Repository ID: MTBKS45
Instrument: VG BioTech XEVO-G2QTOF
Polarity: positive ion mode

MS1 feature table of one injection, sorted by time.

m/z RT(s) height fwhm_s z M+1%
227.160 215 3.2e2 1 - -
130.968 215 6.1e2 1 - -
128.951 215 3.1e2 1 - -
209.159 215 3.4e2 1 - -
353.174 216 4.4e2 1 - -
158.002 216 3.4e2 1 - -
182.985 216 3.8e2 1 - -
191.148 216 3.1e2 1 - -
113.965 216 3.0e2 1 - -
128.950 216 3.0e2 1 - -
171.148 216 2.9e2 2 - -
353.169 217 5.4e2 1 - -
175.149 217 2.7e2 2 - -
186.957 217 6.2e2 5 - -
130.966 217 5.7e2 3 - -
158.003 217 3.9e2 4 - -
355.117 218 4.3e2 2 1 33
197.119 218 3.7e2 1 - -
141.962 218 3.3e2 1 - -
199.986 218 3.3e2 1 - -
141.958 218 3.7e2 5 - -
171.149 218 3.4e2 1 - -
392.073 218 3.1e2 1 - -
705.220 219 4.5e2 2 1 42
130.051 219 2.9e2 1 - -
208.072 219 4.1e2 1 - -
112.019 219 3.2e2 2 - -
353.110 219 2.8e2 1 - -
705.210 219 5.0e2 2 - -
355.120 219 6.0e2 1 - -
335.161 219 6.0e2 2 - -
175.119 219 2.7e2 3 - -
325.053 220 5.4e2 1 - -
182.984 220 3.7e2 3 - -
191.145 220 4.9e2 3 - -
186.956 220 6.2e2 1 1 14
210.155 220 4.3e2 1 - -
227.165 220 3.3e2 1 - -
175.152 221 3.0e2 1 - -
325.061 221 3.2e2 2 - -
160.079 221 3.7e2 1 - -
182.984 222 4.0e2 1 - -
104.035 222 3.0e2 1 - -
237.191 222 3.4e2 0 - -
173.100 222 4.3e2 2 - -
154.993 222 2.9e2 1 - -
158.005 223 3.3e2 1 - -
207.138 223 2.8e2 1 - -
162.053 223 3.9e2 1 - -
225.150 223 3.5e2 1 - -
159.966 223 2.7e2 1 - -
162.055 224 4.1e2 2 - -
209.155 224 3.1e2 1 - -
207.066 224 6.4e2 4 - -
182.985 224 3.6e2 1 - -
112.018 224 4.4e2 1 - -
158.005 225 4.0e2 1 - -
171.993 225 3.0e2 1 - -
340.157 225 4.1e2 1 - -
128.950 225 3.5e2 1 - -
207.137 225 4.1e2 1 - -
169.975 226 2.7e2 1 - -
207.069 226 2.8e2 1 - -
127.040 226 6.4e2 1 - -
387.201 226 2.8e2 3 - -
207.139 226 4.8e2 3 - -
207.064 226 2.9e2 1 - -
353.175 226 3.3e2 1 - -
127.039 226 6.1e2 2 - -
340.160 226 5.6e2 3 - -
182.986 226 2.7e2 3 - -
353.171 227 5.4e2 1 1 35
361.089 227 4.8e2 2 - -
154.990 227 2.7e2 1 - -
111.021 227 6.1e2 6 - -
575.176 228 2.9e2 1 - -
315.135 228 4.3e2 3 - -
443.301 228 2.9e2 1 - -
477.185 228 2.7e2 1 - -
182.987 229 3.5e2 1 - -
112.018 229 3.4e2 1 - -
141.958 229 4.8e2 2 - -
207.066 230 3.7e2 1 - -
199.986 230 2.9e2 1 - -
176.973 230 2.8e2 1 - -
128.951 230 3.2e2 0 - -
162.095 230 5.9e2 1 - -
130.966 230 5.4e2 8 - -
235.188 230 2.7e2 1 - -
199.989 231 2.7e2 1 - -
369.188 231 4.8e2 2 - -
800.342 231 3.8e2 1 - -
425.157 231 4.7e2 2 1 23
318.144 231 4.3e2 1 1 27
151.074 231 4.3e2 2 - -
189.129 231 5.2e2 2 - -
432.261 231 2.7e2 1 - -
111.016 231 2.9e2 1 - -
109.064 231 4.1e2 1 - -
310.641 231 2.9e2 2 - -
